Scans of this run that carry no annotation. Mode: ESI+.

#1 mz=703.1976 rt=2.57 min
* 162.053/999
* 163.059/134
* 190.057/195
* 208.053/108
* 298.069/90
* 316.024/92
* 352.102/116
* 399.071/105
* 429.042/90
* 494.582/95
* 641.396/116
* 644.011/438
* 667.183/105
* 703.191/206

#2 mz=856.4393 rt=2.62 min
* 274.139/282
* 294.190/154
* 338.863/102
* 371.190/999
* 389.683/113
* 391.236/102
* 428.836/105
* 520.341/119
* 546.105/110
* 664.332/128
* 667.034/116
* 683.328/105
* 694.654/122
* 799.996/113

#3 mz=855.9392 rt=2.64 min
* 171.114/77
* 177.085/107
* 252.134/68
* 274.142/207
* 371.193/999
* 372.201/230
* 493.578/66
* 653.105/75
* 655.301/72
* 664.371/77
* 665.364/87
* 670.858/72
* 683.303/164
* 854.292/96

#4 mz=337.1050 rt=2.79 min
* 116.068/59
* 116.990/59
* 120.082/64
* 181.988/50
* 201.056/55
* 205.094/50
* 256.029/59
* 267.031/89
* 271.139/61
* 276.094/57
* 282.162/64
* 290.160/53
* 327.164/75
* 337.106/999

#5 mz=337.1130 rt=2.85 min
* 88.976/508
* 116.085/490
* 120.080/490
* 175.113/526
* 177.054/999
* 221.035/578
* 223.114/789
* 237.023/526
* 245.038/683
* 259.032/526
* 270.072/490
* 294.178/508
* 331.227/999
* 335.138/596

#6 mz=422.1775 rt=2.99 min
* 120.079/80
* 122.058/97
* 172.962/78
* 179.921/69
* 180.104/508
* 181.102/103
* 210.065/67
* 263.148/71
* 301.155/999
* 302.165/260
* 303.170/172
* 331.211/88
* 338.989/69
* 401.007/69

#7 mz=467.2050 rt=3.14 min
* 224.045/817
* 231.122/885
* 246.010/749
* 265.011/704
* 303.925/908
* 318.091/749
* 318.174/681
* 337.963/817
* 348.258/749
* 388.124/999
* 415.422/704
* 451.122/749
* 452.658/795
* 465.295/817

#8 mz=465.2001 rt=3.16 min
* 88.019/38
* 151.079/44
* 167.920/32
* 185.144/32
* 198.086/39
* 205.950/43
* 244.782/34
* 302.177/31
* 318.084/33
* 373.142/33
* 421.999/42
* 462.252/49
* 463.216/37
* 465.196/999

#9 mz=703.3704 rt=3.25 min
* 120.077/140
* 205.076/136
* 207.066/164
* 243.156/143
* 279.170/136
* 421.271/140
* 558.575/143
* 577.545/133
* 578.246/140
* 620.258/140
* 620.843/140
* 644.013/999
* 645.022/130
* 703.378/579

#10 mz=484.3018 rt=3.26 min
* 86.095/193
* 133.090/112
* 136.074/207
* 167.081/112
* 283.077/112
* 359.079/108
* 369.714/139
* 378.148/163
* 393.055/112
* 420.291/146
* 431.747/105
* 438.280/159
* 466.293/237
* 484.303/999

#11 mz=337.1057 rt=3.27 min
* 111.119/61
* 130.068/65
* 144.057/53
* 149.093/70
* 166.993/80
* 170.940/55
* 186.059/108
* 258.929/78
* 270.983/57
* 285.121/55
* 300.128/82
* 313.842/88
* 331.218/111
* 337.109/999

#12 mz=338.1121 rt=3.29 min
* 135.039/143
* 144.012/178
* 152.115/173
* 165.085/153
* 184.960/148
* 189.023/219
* 207.033/495
* 216.255/153
* 225.041/209
* 254.933/224
* 256.965/168
* 269.086/158
* 336.235/199
* 338.115/999

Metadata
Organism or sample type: Homo sapiens
Mass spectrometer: impact
Extract: ethanol-water (9:1)
Material: feces
Method: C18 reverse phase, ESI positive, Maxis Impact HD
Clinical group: healthy
Time: day 0
Study: Malawi Legume Study
Keywords: Stool, metabolomics
